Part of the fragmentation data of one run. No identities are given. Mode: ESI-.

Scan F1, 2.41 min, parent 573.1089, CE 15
above 50% of base peak: 267.073. 15-50%: 135.031, 268.075, 573.106. below 15%: 92.025, 150.042, 282.085.

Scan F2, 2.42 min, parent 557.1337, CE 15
above 50% of base peak: 267.073. 15-50%: 135.031, 557.134. below 15%: 92.026, 108.020, 136.034, 268.076, 425.093.

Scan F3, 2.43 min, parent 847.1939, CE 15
above 50% of base peak: 267.073, 557.134, 847.195. 15-50%: 558.136, 579.117. below 15%: 135.031, 136.037, 268.077, 315.033, 425.092, 447.075, 448.079, 559.140, 580.116.

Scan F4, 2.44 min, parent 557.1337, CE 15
above 50% of base peak: 267.073. 15-50%: 135.031, 557.135. below 15%: 108.021, 136.033, 268.076, 425.094.

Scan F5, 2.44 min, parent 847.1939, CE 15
above 50% of base peak: 267.073, 557.133, 847.194. 15-50%: 135.032, 558.136, 579.117. below 15%: 268.076, 315.033, 425.092, 447.074, 559.137, 580.118.

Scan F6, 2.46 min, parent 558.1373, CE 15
above 50% of base peak: 267.073. 15-50%: 135.031, 268.076, 558.137. below 15%: 92.024, 136.034, 269.079, 425.093.

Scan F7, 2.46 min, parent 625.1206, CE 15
above 50% of base peak: 267.072. 15-50%: 135.031, 557.133, 558.134. below 15%: 136.035, 198.919, 240.929, 268.076, 269.080, 559.133, 560.197, 579.117.

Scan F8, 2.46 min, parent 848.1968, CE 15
above 50% of base peak: 267.073, 557.134. 15-50%: 135.031, 558.135, 848.196. below 15%: 268.071, 268.078, 269.080, 315.036, 380.935, 425.093, 447.074, 448.074, 559.137, 579.115, 580.120.

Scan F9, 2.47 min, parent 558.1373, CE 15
above 50% of base peak: 135.031, 267.073. 15-50%: 268.075, 558.135. below 15%: 92.026, 108.020, 136.034, 269.079, 425.092.

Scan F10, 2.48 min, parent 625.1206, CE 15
above 50% of base peak: 267.073, 557.135. 15-50%: 135.031. below 15%: 78.957, 110.027, 136.035, 268.074, 312.951, 315.032, 335.061, 356.970, 361.980, 375.969, 401.995, 424.971, 556.170, 558.131, 579.120, 585.046, 625.119.

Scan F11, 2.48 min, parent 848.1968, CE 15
above 50% of base peak: 267.073, 557.133. 15-50%: 135.031, 268.075, 558.136, 579.119, 848.200. below 15%: 237.091, 425.096, 447.069, 447.079, 448.076, 449.071, 559.137, 559.148, 580.120, 596.001, 649.503, 738.143, 798.261.

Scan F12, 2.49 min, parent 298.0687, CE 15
above 50% of base peak: 96.969, 208.041, 211.028, 298.071. 15-50%: 78.958, 134.021, 207.111, 243.838, 251.937, 255.237, 282.068.

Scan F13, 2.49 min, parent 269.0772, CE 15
above 50% of base peak: 135.032, 136.034. 15-50%: 92.026, 109.024. below 15%: 83.045, 93.028, 108.021, 129.830, 136.028, 137.038, 203.051, 269.074, 269.080.

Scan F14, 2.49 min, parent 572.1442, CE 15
above 50% of base peak: 267.072. 15-50%: 135.032, 572.146. below 15%: 133.016, 134.013, 150.041, 268.076, 282.084.

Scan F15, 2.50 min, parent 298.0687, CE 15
above 50% of base peak: 96.969, 298.073. 15-50%: 78.958, 134.023. below 15%: 280.055.

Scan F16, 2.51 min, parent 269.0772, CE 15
above 50% of base peak: 135.032, 136.035. 15-50%: 92.026. below 15%: 80.025, 93.030, 108.021, 109.025, 110.025, 110.862, 129.101, 136.028, 137.037, 186.921, 269.076.

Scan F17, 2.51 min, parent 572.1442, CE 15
above 50% of base peak: 267.073. 15-50%: 135.031, 282.085, 572.144. below 15%: 92.024, 108.021, 133.015, 150.043, 172.026, 268.076, 272.958, 304.066, 381.097.

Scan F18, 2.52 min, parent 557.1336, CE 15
above 50% of base peak: 267.073. 15-50%: 135.031, 557.133. below 15%: 136.034, 268.076, 425.093.

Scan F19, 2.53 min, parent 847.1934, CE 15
above 50% of base peak: 267.073, 557.133. 15-50%: 558.136, 847.195. below 15%: 135.030, 268.077, 269.078, 315.033, 425.092, 447.074, 559.147, 579.116, 580.117.

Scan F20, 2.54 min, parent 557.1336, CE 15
above 50% of base peak: 267.073. 15-50%: 135.031, 557.133. below 15%: 136.034, 268.076, 425.091.

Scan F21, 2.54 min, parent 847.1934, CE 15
above 50% of base peak: 267.073, 557.134, 847.194. 15-50%: 135.032, 558.136, 579.119. below 15%: 268.076, 315.032, 425.090, 447.073, 448.074, 491.824, 559.147, 580.113.

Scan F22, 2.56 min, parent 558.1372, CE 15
above 50% of base peak: 267.073. 15-50%: 135.032, 268.077, 558.136. below 15%: 92.026, 108.021, 136.034, 269.080, 426.095.

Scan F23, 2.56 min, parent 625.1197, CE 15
above 50% of base peak: 267.073, 557.132. 15-50%: 135.031, 558.139. below 15%: 108.020, 157.013, 268.077, 315.033, 358.968, 425.092, 447.073, 579.115, 589.059, 625.125.

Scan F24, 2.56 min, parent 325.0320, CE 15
above 50% of base peak: 135.031, 267.074. below 15%: 90.009, 108.020, 108.047, 136.033, 149.049, 163.962, 207.035, 268.075.

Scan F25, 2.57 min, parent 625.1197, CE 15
above 50% of base peak: 267.073, 557.134. 15-50%: 135.031, 558.136. below 15%: 78.959, 108.020, 135.034, 177.040, 203.996, 214.872, 268.074, 279.806, 335.061, 361.981, 425.090, 426.090, 447.077, 479.973, 494.026, 506.277, 559.142, 579.109, 579.120, 580.113, 625.116.

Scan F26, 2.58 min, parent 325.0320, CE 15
above 50% of base peak: 135.031, 267.073. below 15%: 92.025, 108.021, 136.035, 150.042, 150.056, 162.021, 203.899, 203.918, 268.070, 268.083.

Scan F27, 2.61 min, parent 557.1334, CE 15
above 50% of base peak: 267.072. 15-50%: 135.031, 557.133. below 15%: 92.025, 108.021, 136.034, 268.076, 269.078, 425.093.

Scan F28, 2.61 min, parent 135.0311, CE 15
above 50% of base peak: 135.029. 15-50%: 92.025.

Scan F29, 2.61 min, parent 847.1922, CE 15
above 50% of base peak: 267.073, 557.133, 847.195. 15-50%: 558.137, 579.115. below 15%: 135.031, 268.076, 315.031, 425.093, 426.100, 447.074, 449.079, 559.141, 580.105, 580.120, 691.194, 697.944.

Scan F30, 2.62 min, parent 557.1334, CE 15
above 50% of base peak: 267.073. 15-50%: 135.031, 557.134. below 15%: 92.026, 108.021, 136.035, 268.076, 269.078, 425.092.

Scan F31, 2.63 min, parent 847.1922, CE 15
above 50% of base peak: 267.073, 557.134. 15-50%: 558.134, 579.110, 847.196. below 15%: 135.031, 268.075, 269.075, 316.035, 365.997, 398.057, 425.092, 447.072, 448.069, 448.083, 452.028, 515.312, 530.885, 550.908, 559.147, 579.122, 582.728, 658.827, 681.885, 715.384, 741.904, 774.524, 783.067, 800.047, 847.184.

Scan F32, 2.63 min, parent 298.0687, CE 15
above 50% of base peak: 298.066. 15-50%: 78.958, 96.970, 147.043, 178.929, 207.042, 207.861, 226.048, 282.981.

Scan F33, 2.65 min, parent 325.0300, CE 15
above 50% of base peak: 135.031, 267.073. below 15%: 65.998, 92.024, 107.035, 108.018, 133.015, 134.024, 135.078, 136.037, 149.049, 150.043, 150.054, 150.815, 187.981, 200.025, 201.041, 202.978, 222.955, 225.242, 233.102, 238.082, 242.972, 243.835, 244.834, 246.888, 258.047, 260.851, 263.304, 268.075, 268.082, 282.062, 282.081.

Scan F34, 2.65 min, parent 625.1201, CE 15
above 50% of base peak: 267.073, 557.134. below 15%: 135.031, 135.035, 145.052, 146.059, 150.981, 198.918, 233.992, 249.065, 254.962, 268.077, 269.026, 269.079, 306.108, 309.035, 315.029, 321.033, 333.945, 357.974, 361.982, 363.960, 401.994, 405.733, 424.032, 424.975, 425.089, 425.096, 495.009, 513.028, 534.917, 549.020, 558.134, 559.136, 581.092, 582.974.

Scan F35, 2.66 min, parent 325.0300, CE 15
above 50% of base peak: 135.031, 267.074. 15-50%: 108.020, 267.069. below 15%: 79.956, 92.024, 107.038, 149.050, 150.057, 165.044, 174.974, 190.092, 214.037, 220.957, 240.077, 249.120, 252.052, 256.910, 266.712, 268.078.

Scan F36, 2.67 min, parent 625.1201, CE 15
above 50% of base peak: 267.073, 557.134. 15-50%: 78.960, 135.031, 268.076, 558.134. below 15%: 150.042, 185.090, 219.998, 240.927, 242.104, 282.036, 298.019, 312.945, 335.057, 358.967, 378.814, 401.993, 424.982, 444.015, 447.070, 448.081, 448.836, 466.070, 479.972, 495.021, 497.009, 515.871, 563.774, 579.002, 579.117, 579.138, 580.123, 580.883, 583.001, 608.349.

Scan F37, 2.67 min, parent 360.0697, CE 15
above 50% of base peak: 134.048. 15-50%: 360.070. below 15%: 78.962, 101.912, 101.976, 107.036, 110.987, 113.912, 120.971, 135.031, 135.050, 137.056, 150.917, 151.924, 152.988, 152.996, 157.866, 167.214, 173.003, 176.997, 178.932, 179.008, 188.935, 224.922, 226.927, 234.980, 239.786, 245.860, 267.221, 268.063, 280.034, 292.879, 294.026, 302.114, 312.689, 348.080.

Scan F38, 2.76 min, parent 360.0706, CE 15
above 50% of base peak: 134.047, 153.017. 15-50%: 120.911, 135.044, 135.052, 152.996, 157.011, 172.062, 202.961, 211.003, 360.065. below 15%: 78.958, 89.025, 94.032, 107.037, 110.986, 130.967, 137.864, 167.802, 175.910, 204.042, 220.902, 228.948, 260.879, 294.032, 294.060, 294.998, 327.759.

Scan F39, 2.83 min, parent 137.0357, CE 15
above 50% of base peak: 78.423, 94.029.

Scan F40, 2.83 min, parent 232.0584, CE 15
above 50% of base peak: 147.045, 164.073. 15-50%: 103.054, 138.945. below 15%: 98.956, 150.056, 156.898, 165.075.

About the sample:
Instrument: Waters SYNAPT G2-S
